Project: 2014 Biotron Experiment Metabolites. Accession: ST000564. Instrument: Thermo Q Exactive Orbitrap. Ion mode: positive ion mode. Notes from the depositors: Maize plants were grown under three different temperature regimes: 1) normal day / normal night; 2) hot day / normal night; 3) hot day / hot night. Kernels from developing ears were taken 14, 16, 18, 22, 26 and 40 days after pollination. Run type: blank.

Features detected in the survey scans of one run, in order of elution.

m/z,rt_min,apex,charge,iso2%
202.0715,12.50,4.1e4,-,-
111.1175,12.50,1.9e5,-,-
189.6070,12.50,1.3e5,-,-
170.1543,12.50,9.1e4,-,-
217.1803,12.50,7.2e4,-,-
199.1695,12.51,1.3e5,1,-
112.5202,12.51,4.4e4,-,-
269.2113,12.51,1.5e5,1,-
83.0812,12.51,1.2e5,-,-
83.0529,12.51,1.2e5,-,-
101.0607,12.51,6.5e4,-,-
331.2243,12.51,5.6e4,-,-
297.2424,12.52,1.1e5,1,-
223.0969,12.55,2.7e5,1,-
177.0549,12.55,2.7e5,1,-
82.0227,12.55,6.8e4,-,-
123.5508,12.55,4.7e4,-,-
192.5654,12.55,4.0e4,-,-
149.0236,12.55,6.1e4,-,-
336.2509,12.56,2.4e5,1,-
314.2692,12.56,1.0e5,1,-
102.0616,12.56,6.1e4,-,-
288.2899,12.56,5.1e4,-,-
163.1330,12.56,1.2e5,-,-
382.3162,12.56,5.8e4,-,-
368.3007,12.56,4.4e4,-,-
359.2410,12.57,4.3e5,1,-
226.1803,12.57,4.0e4,-,-
103.0759,12.59,8.9e4,-,-
102.0457,12.59,6.6e4,-,-
111.5379,12.59,5.8e4,-,-
102.0070,12.59,5.6e4,-,-
110.5224,12.59,3.3e5,-,-
102.0554,12.59,1.1e5,-,-
94.5474,12.59,5.8e4,-,-
216.9231,12.60,4.2e4,-,-
311.1854,12.60,4.0e4,-,-
82.0227,12.61,7.8e4,-,-
310.2354,12.62,1.2e5,1,-
329.2321,12.62,7.5e4,-,-
288.2535,12.63,3.3e5,1,-
351.2149,12.63,4.0e4,-,-
296.2589,12.63,3.9e4,-,-
82.0226,12.64,5.3e4,-,-
113.0363,12.64,5.3e4,-,-
83.0415,12.65,1.5e5,-,-
83.0815,12.65,1.5e5,-,-
347.1702,12.67,6.2e4,-,-
102.0234,12.68,5.2e4,-,-
73.5325,12.68,4.6e4,-,-
181.1177,12.68,6.8e4,-,-
85.0678,12.69,4.0e4,-,-
256.2275,12.70,5.9e4,-,-
193.1229,12.71,1.0e5,-,-
111.0670,12.71,1.4e5,-,-
89.5073,12.72,2.6e5,-,-
111.1174,12.72,4.3e5,1,-
217.1803,12.72,2.5e5,1,-
371.3273,12.72,5.5e4,-,-
278.2093,12.72,4.7e4,-,-
83.0806,12.73,1.3e5,-,-
83.0410,12.73,1.5e5,-,-
189.6070,12.73,1.1e5,2,-
209.1539,12.74,8.5e4,-,-
179.1070,12.75,1.2e5,-,-
370.3064,12.75,4.0e4,-,-
310.2587,12.75,2.3e5,1,96
406.2934,12.75,4.7e4,-,-
334.2349,12.76,5.1e5,1,-
158.9645,12.76,1.5e5,-,-
113.0363,12.76,6.4e4,-,-
110.5224,12.76,3.1e5,-,-
83.0811,12.76,1.6e5,-,-
315.2146,12.76,7.8e4,-,-
102.0616,12.76,5.5e4,-,-
308.2199,12.77,5.3e4,-,-
268.2273,12.77,5.2e4,-,-
151.0227,12.77,3.9e4,-,-
217.1046,12.78,5.2e4,-,-
104.0309,12.78,2.5e5,-,-
223.1695,12.81,7.6e4,-,-
298.2742,12.81,6.1e4,-,-
83.0769,12.81,8.0e4,-,-
311.1262,12.81,5.1e4,-,-
332.2197,12.83,1.2e5,-,-
82.0228,12.83,6.5e4,-,-
110.5224,12.84,2.7e5,-,-
103.0378,12.84,4.6e4,-,-
83.0411,12.85,1.5e5,-,-
112.0396,12.85,3.9e4,-,-
366.2979,12.86,6.9e4,-,-
290.2095,12.86,3.9e4,-,-
244.2271,12.86,1.8e5,1,-
198.1854,12.86,1.3e5,-,-
344.3163,12.86,5.2e4,-,-
264.2534,12.86,4.0e4,-,-
241.1778,12.87,4.9e5,1,-
208.6005,12.87,5.2e4,-,-
339.1542,12.88,7.8e4,-,-
228.6122,12.88,6.9e4,-,-
